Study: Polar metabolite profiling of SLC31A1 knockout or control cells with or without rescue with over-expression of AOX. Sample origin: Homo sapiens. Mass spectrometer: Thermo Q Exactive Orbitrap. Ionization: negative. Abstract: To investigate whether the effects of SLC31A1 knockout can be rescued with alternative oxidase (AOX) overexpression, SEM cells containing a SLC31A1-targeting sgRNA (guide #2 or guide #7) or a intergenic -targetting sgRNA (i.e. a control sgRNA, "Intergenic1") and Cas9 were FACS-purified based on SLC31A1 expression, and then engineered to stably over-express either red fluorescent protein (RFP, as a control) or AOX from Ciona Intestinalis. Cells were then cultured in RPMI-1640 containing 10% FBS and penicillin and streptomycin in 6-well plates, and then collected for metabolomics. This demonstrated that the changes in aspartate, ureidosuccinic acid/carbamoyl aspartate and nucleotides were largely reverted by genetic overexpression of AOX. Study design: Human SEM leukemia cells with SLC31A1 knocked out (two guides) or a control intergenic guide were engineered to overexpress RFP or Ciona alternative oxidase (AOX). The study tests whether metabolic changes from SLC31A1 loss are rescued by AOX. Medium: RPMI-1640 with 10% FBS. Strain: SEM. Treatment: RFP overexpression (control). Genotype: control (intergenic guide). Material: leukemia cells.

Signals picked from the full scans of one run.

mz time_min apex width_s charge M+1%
153.988 3.62 1.9e6 18 - -
106.996 3.64 4.5e6 6 - -
257.873 3.64 4.4e6 11 - -
398.967 3.64 2.2e6 22 - -
188.984 3.64 1.9e6 10 - -
395.050 3.66 1.5e6 6 - -
87.996 3.67 1.6e6 10 - -
258.010 3.69 5.3e6 6 - -
94.996 3.69 3.1e6 21 - -
138.992 3.69 2.1e6 12 - -
111.994 3.69 1.8e6 27 - -
168.046 3.69 1.6e6 12 - -
151.981 3.72 5.3e6 25 - -
123.986 3.72 2.8e6 64 - -
257.866 3.74 1.9e6 9 - -
257.993 3.74 8.3e6 6 - -
823.918 3.74 1.7e6 6 - -
122.991 3.79 5.0e7 6 - -
257.971 3.82 1.1e7 6 - -
153.993 3.82 9.9e6 6 - -
106.996 3.82 3.9e6 10 - -
394.931 3.82 3.5e6 28 - -
306.967 3.82 3.2e6 9 - -
215.988 3.82 2.2e6 13 - -
138.980 3.82 1.6e6 10 - -
232.994 3.84 2.9e6 23 - -
87.996 3.84 2.3e6 9 - -
149.998 3.84 1.6e6 21 - -
124.994 3.87 1.2e7 118 - -
151.981 3.87 5.6e6 9 - -
154.996 3.87 2.2e6 28 - -
243.986 3.89 1.7e6 21 - -
188.984 3.89 1.5e6 7 - -
122.991 3.92 5.1e7 7 - -
257.967 3.92 1.4e7 33 - -
257.869 3.92 5.1e6 9 - -
258.026 3.93 1.8e6 21 - -
258.091 3.94 6.4e6 25 - -
261.974 3.94 3.0e6 21 - -
258.010 3.96 7.0e6 21 - -
153.993 3.96 9.7e6 6 - -
151.981 3.96 6.3e6 9 - -
394.931 3.96 4.3e6 6 - -
154.996 3.96 2.5e6 6 - -
257.955 3.96 2.2e6 10 - -
87.996 3.99 2.5e6 10 - -
201.002 4.01 2.2e6 28 - -
257.993 4.04 1.3e7 15 - -
168.984 4.04 5.4e6 110 - -
259.970 4.04 2.9e6 22 - -
197.977 4.04 2.6e6 10 - -
122.991 4.06 5.2e7 9 - -
106.996 4.06 5.4e6 19 - -
353.975 4.06 2.2e6 13 - -
178.987 4.06 1.5e6 6 - -
153.993 4.09 9.0e6 6 - -
198.002 4.09 3.6e6 33 - -
306.967 4.11 3.4e6 6 - -
352.981 4.11 3.0e6 61 - -
197.481 4.11 2.3e6 7 - -
138.968 4.11 2.1e6 31 - -
201.002 4.11 2.0e6 10 - -
139.023 4.11 1.8e6 13 - -
138.002 4.11 1.5e6 6 - -
257.938 4.13 1.6e6 9 - -
87.997 4.14 3.2e6 9 - -
154.996 4.14 2.8e6 4 - -
229.016 4.14 2.3e6 6 - -
394.897 4.16 3.3e6 30 - -
122.991 4.16 5.2e7 6 - -
139.989 4.16 2.5e7 105 1 6
394.993 4.16 1.0e7 33 - -
307.004 4.16 3.3e6 7 - -
262.984 4.16 3.2e6 12 - -
235.978 4.16 2.1e6 7 - -
198.014 4.16 2.1e6 30 - -
212.018 4.16 2.0e6 43 - -
258.010 4.18 8.5e6 16 - -
394.931 4.19 4.7e6 10 - -
111.994 4.19 2.5e6 22 - -
188.984 4.19 2.0e6 13 - -
306.957 4.21 2.3e6 41 - -
259.970 4.21 3.1e6 12 - -
175.486 4.21 2.8e6 9 - -
122.991 4.24 5.5e7 10 - -
148.994 4.24 1.3e7 39 - -
123.999 4.24 7.6e6 47 - -
107.991 4.24 6.8e6 102 - -
106.996 4.24 4.7e6 6 - -
258.026 4.24 3.0e6 13 - -
129.020 4.24 1.7e6 9 - -
196.979 4.26 2.4e7 101 - -
174.984 4.26 2.0e7 93 - -
258.977 4.26 9.0e6 12 - -
258.000 4.26 7.0e6 9 - -
262.988 4.28 3.2e6 33 - -
230.982 4.29 8.1e6 18 - -
232.986 4.29 3.9e6 62 - -
176.984 4.29 1.5e6 25 - -
153.993 4.31 9.7e6 6 - -
258.093 4.31 7.2e6 17 - -
261.974 4.31 4.3e6 9 - -
175.982 4.31 2.4e6 16 - -
157.011 4.31 1.5e6 6 - -
201.992 4.34 7.4e6 108 - -
197.977 4.34 2.3e6 24 - -
108.004 4.34 1.8e6 13 - -
257.996 4.36 1.8e7 13 - -
245.982 4.36 8.7e6 95 1 12
228.979 4.36 8.3e6 70 - -
257.875 4.36 6.6e6 10 - -
87.997 4.36 2.8e6 6 - -
257.938 4.36 2.3e6 21 - -
178.987 4.36 2.2e6 6 - -
175.025 4.36 1.5e6 12 - -
394.762 4.38 3.3e6 6 - -
170.995 4.38 8.0e6 108 - -
199.983 4.38 6.9e6 74 - -
215.988 4.38 2.8e6 28 - -
138.989 4.41 5.8e6 9 - -
258.088 4.41 4.4e6 10 - -
138.992 4.41 2.9e6 18 - -
154.996 4.41 2.6e6 7 - -
139.023 4.41 2.0e6 24 - -
122.991 4.43 6.3e7 15 - -
232.974 4.46 1.8e7 99 - -
257.867 4.46 5.2e6 6 - -
175.486 4.46 2.7e6 10 - -
188.984 4.46 2.3e6 10 - -
88.107 4.46 1.9e6 9 - -
310.977 4.46 1.8e6 3 - -
139.030 4.46 1.7e6 21 - -
351.979 4.48 2.2e7 107 - -
204.979 4.48 6.6e6 104 - -
106.996 4.48 5.3e6 6 - -
261.974 4.48 4.3e6 9 - -
259.970 4.48 3.4e6 7 - -
277.992 4.50 3.5e6 6 - -
153.993 4.51 1.0e7 18 - -
134.007 4.51 3.9e6 87 - -
173.007 4.51 1.9e6 6 - -
274.980 4.53 8.5e6 102 - -
110.991 4.53 3.6e7 68 - -
227.005 4.53 1.9e7 98 - -
153.992 4.53 9.6e6 15 - -
277.975 4.53 6.2e6 74 - -
94.996 4.53 5.2e6 22 - -
306.967 4.53 4.6e6 6 - -
214.987 4.53 4.6e6 65 - -
202.987 4.53 3.3e6 73 - -
88.107 4.53 1.7e6 6 - -
138.942 4.53 1.6e6 47 - -
257.873 4.56 7.4e6 14 - -
154.996 4.56 3.3e6 18 - -
141.985 4.56 2.0e6 7 - -
156.001 4.56 1.8e6 6 - -
258.095 4.58 6.1e6 21 - -
87.997 4.58 3.8e6 13 - -
258.010 4.60 9.6e6 28 - -
138.986 4.61 3.9e8 107 - -
155.000 4.61 2.6e7 110 - -
257.995 4.61 2.0e7 37 - -
172.023 4.61 9.2e6 102 - -
304.978 4.61 7.9e6 98 - -
257.963 4.61 7.2e6 6 - -
216.979 4.61 7.1e6 102 - -
175.010 4.61 6.0e6 92 - -
394.931 4.61 5.5e6 19 - -
307.002 4.61 3.3e6 12 - -
243.985 4.61 2.7e6 30 - -
189.992 4.61 2.6e6 53 - -
394.897 4.63 3.8e6 27 - -
229.987 4.63 3.1e8 104 1 13
259.978 4.63 2.5e8 107 - -
152.989 4.63 2.1e8 115 1 5
352.971 4.63 1.4e7 104 - -
123.994 4.63 5.2e6 95 - -
305.970 4.63 4.7e6 78 - -
164.018 4.63 4.0e6 115 - -
395.180 4.63 3.8e6 21 - -
214.995 4.63 3.2e6 70 - -
181.992 4.63 1.8e6 7 - -
398.959 4.66 5.6e6 49 - -
177.979 4.66 3.9e6 53 - -
175.486 4.66 3.8e6 9 - -
174.002 4.66 3.7e6 75 - -
168.046 4.66 2.4e6 19 - -
200.984 4.66 1.9e6 6 - -
305.979 4.66 1.8e6 9 - -
231.990 4.68 2.6e7 103 - -
258.004 4.68 6.5e6 68 - -
308.981 4.68 5.1e7 101 - -
257.971 4.68 1.3e7 6 - -
229.959 4.68 4.9e6 52 - -
395.036 4.70 3.8e6 15 - -
321.985 4.70 3.0e6 44 - -
395.051 4.70 2.8e6 18 - -
350.976 4.71 1.5e8 108 - -
273.977 4.71 5.8e7 104 - -
260.988 4.71 2.6e7 110 - -
257.967 4.71 1.7e7 15 - -
153.993 4.71 1.0e7 18 - -
258.000 4.71 7.7e6 19 - -
395.000 4.71 5.8e6 18 - -
185.969 4.71 5.4e6 112 - -
278.984 4.71 4.2e6 21 - -
205.974 4.71 2.7e6 25 - -
184.023 4.71 2.5e6 55 - -
188.984 4.71 2.4e6 18 - -
198.015 4.71 1.8e6 16 - -
233.982 4.73 1.6e7 99 1 12
217.987 4.73 7.3e6 104 - -
176.984 4.73 1.6e6 6 - -
205.987 4.75 1.1e7 105 - -
124.987 4.75 4.1e6 44 - -
139.985 4.75 3.7e6 90 - -
108.003 4.75 2.5e6 24 - -
228.997 4.75 1.9e6 4 - -
242.982 4.78 1.8e7 101 - -
212.984 4.78 6.7e6 95 - -
123.986 4.78 3.8e6 41 - -
154.996 4.78 3.2e6 18 - -
138.991 4.78 2.7e6 9 - -
795.941 4.78 2.7e6 21 - -
147.015 4.78 1.6e6 7 - -
153.946 4.78 1.5e6 27 - -
257.982 4.80 2.8e9 105 1 14
197.987 4.80 1.3e8 108 - -
169.992 4.80 1.2e8 110 - -
110.991 4.80 3.2e7 7 - -
213.992 4.80 2.5e7 107 - -
200.018 4.80 2.4e7 105 - -
140.982 4.80 1.8e7 105 - -
275.973 4.80 5.7e6 98 - -
262.988 4.80 3.0e6 34 - -
154.003 4.80 2.4e6 6 - -
261.980 4.82 2.5e7 99 - -
87.884 4.83 5.3e6 73 - -
87.997 4.83 5.0e6 10 - -
138.992 4.83 2.7e6 6 - -
215.988 4.83 2.6e6 12 - -
257.959 4.85 1.0e7 90 - -
276.988 4.85 3.4e7 87 - -
394.993 4.85 1.4e7 18 - -
394.987 4.85 8.4e6 18 - -
309.985 4.85 8.3e6 78 - -
201.021 4.85 3.0e6 36 - -
394.924 4.87 1.1e7 22 - -
306.986 4.88 5.9e8 101 - -
138.020 4.88 3.1e7 107 - -
256.974 4.88 5.2e6 33 - -
214.995 4.88 4.7e6 25 - -
88.107 4.88 1.9e6 22 - -
244.008 4.88 1.6e6 6 - -
147.030 4.88 1.6e6 13 - -
257.938 4.90 2.7e6 9 - -
260.981 4.90 3.3e7 104 - -
154.985 4.90 1.0e7 115 - -
308.991 4.90 8.1e6 92 - -
212.018 4.90 2.6e6 53 - -
201.002 4.90 2.2e6 44 - -
241.975 4.90 2.0e6 6 - -
310.978 4.90 1.7e6 19 - -
395.020 4.92 1.2e7 24 - -
394.913 4.92 1.2e7 37 - -
394.897 4.92 3.9e6 10 - -
395.050 4.92 2.5e6 10 - -
153.997 4.93 4.0e8 108 - -
790.943 4.93 3.4e8 71 1 35
87.885 4.93 1.7e7 70 - -
171.988 4.93 7.1e6 104 - -
106.996 4.93 6.7e6 31 - -
228.008 4.93 3.0e6 22 - -
173.007 4.93 1.7e6 7 - -
257.954 4.95 1.1e7 65 - -
258.010 4.95 9.3e6 27 - -
307.023 4.95 2.9e6 99 - -
306.967 4.95 4.6e6 13 - -
112.987 4.95 2.2e6 58 - -
230.995 4.95 1.7e6 6 - -
228.997 4.95 1.6e6 6 - -
169.996 4.95 1.5e6 6 - -
394.966 4.97 2.5e9 98 1 16
261.213 4.97 3.2e6 105 - -
307.989 4.98 7.6e7 97 - -
303.975 4.98 4.8e7 103 - -
199.010 4.98 1.9e7 108 - -
198.990 4.98 1.1e7 104 - -
123.999 4.98 9.5e6 58 - -
794.941 4.98 8.4e6 73 - -
301.012 4.98 7.6e6 93 - -
98.743 4.98 5.5e6 93 - -
205.974 4.98 3.0e6 12 - -
139.023 4.98 2.6e6 21 - -
243.989 4.98 2.4e6 12 - -
260.993 5.00 3.4e7 97 - -
151.981 5.00 9.1e6 67 - -
244.974 5.00 8.6e6 87 - -
258.092 5.00 7.1e6 18 - -
171.015 5.00 6.8e6 102 - -
215.995 5.00 6.2e6 98 - -
395.174 5.00 5.1e6 18 - -
225.997 5.00 4.6e6 4 - -
154.997 5.00 3.7e6 13 - -
140.991 5.00 2.1e6 19 - -
154.048 5.00 1.6e6 9 - -
395.008 5.02 8.4e6 53 - -
307.015 5.02 2.2e6 88 - -
275.980 5.03 5.4e7 102 - -
231.983 5.03 2.7e7 101 - -
226.009 5.03 5.7e6 88 - -
259.970 5.03 3.6e6 38 - -
232.994 5.03 3.3e6 24 - -
234.970 5.03 1.9e6 27 - -
258.018 5.05 3.9e6 49 - -
257.967 5.05 1.9e7 24 - -
135.986 5.05 7.2e6 112 - -
138.988 5.05 6.7e6 9 - -
394.753 5.05 4.8e6 7 - -
795.940 5.05 2.0e6 6 - -
155.993 5.08 1.9e7 98 - -
398.967 5.08 5.0e6 27 - -
277.995 5.08 4.6e6 83 - -
257.876 5.08 4.2e6 6 - -
307.002 5.08 3.5e6 12 - -
200.014 5.08 2.7e6 98 - -
168.046 5.08 2.3e6 12 - -
243.985 5.08 2.0e6 7 - -
111.994 5.08 2.0e6 19 - -
394.987 5.10 9.6e6 6 - -
162.002 5.10 5.3e6 104 - -
232.986 5.10 4.1e6 9 - -
258.026 5.10 2.2e6 10 - -
88.107 5.10 1.8e6 9 - -
234.985 5.10 1.6e6 28 - -
203.995 5.12 8.6e6 98 - -
394.931 5.12 6.1e6 15 - -
261.995 5.12 4.6e6 75 - -
87.997 5.12 3.3e6 7 - -
215.988 5.12 2.3e6 9 - -
188.984 5.12 1.5e6 13 - -
394.897 5.14 4.2e6 15 - -
257.945 5.14 4.1e6 79 - -
306.957 5.14 2.4e6 14 - -
395.186 5.14 2.2e6 4 - -
257.963 5.15 7.4e6 12 - -
258.088 5.15 4.3e6 21 - -
123.994 5.15 3.3e6 16 - -
202.987 5.17 2.5e6 13 - -
138.979 5.17 2.0e6 6 - -
395.036 5.19 3.3e6 10 - -
257.996 5.20 1.8e7 22 - -
758.972 5.20 6.0e6 16 - -
175.486 5.20 2.7e6 12 - -
229.999 5.20 2.3e6 7 - -
205.974 5.20 1.9e6 9 - -
112.987 5.20 1.9e6 10 - -
200.984 5.20 1.5e6 7 - -
258.018 5.22 2.7e6 9 - -
277.992 5.22 2.5e6 13 - -
229.016 5.22 4.0e6 13 - -
257.876 5.22 3.8e6 5 - -
138.990 5.22 3.7e6 9 - -
154.003 5.22 2.6e6 6 - -
243.985 5.22 2.1e6 6 - -
258.092 5.25 5.7e6 6 - -
228.013 5.27 2.8e7 23 - -
275.014 5.27 1.8e7 16 1 15
362.994 5.27 1.7e7 14 1 12
269.039 5.27 7.6e6 20 - -
272.003 5.27 7.3e6 12 - -
257.869 5.27 3.7e6 5 - -
245.016 5.27 3.1e6 11 - -
394.752 5.27 2.6e6 9 - -
154.997 5.27 1.7e6 16 - -
126.968 5.27 1.7e6 10 - -
198.015 5.30 5.4e6 18 - -
80.965 5.32 2.7e6 21 - -
89.024 5.35 6.3e6 63 - -
94.981 5.40 2.5e6 31 - -
106.996 5.40 2.1e6 6 - -
138.988 5.47 1.7e6 7 - -
258.010 5.49 2.5e6 12 - -
306.967 5.49 1.7e6 9 - -
106.996 5.52 1.5e6 10 - -
394.897 5.56 1.6e6 7 - -
394.993 5.57 4.7e6 9 - -
394.987 5.59 3.0e6 7 - -
177.041 5.62 3.7e6 24 - -
141.020 5.62 1.7e6 16 - -
394.931 5.64 2.6e6 35 - -
395.036 5.66 2.0e6 9 - -
394.763 5.66 1.5e6 5 - -
257.871 5.67 1.8e6 10 - -
395.020 5.69 4.8e6 15 - -
258.010 5.69 2.1e6 15 - -
130.087 5.72 3.9e6 41 - -
139.989 5.74 4.9e6 13 - -
129.019 5.77 8.4e6 34 - -
99.009 5.77 2.6e6 40 - -
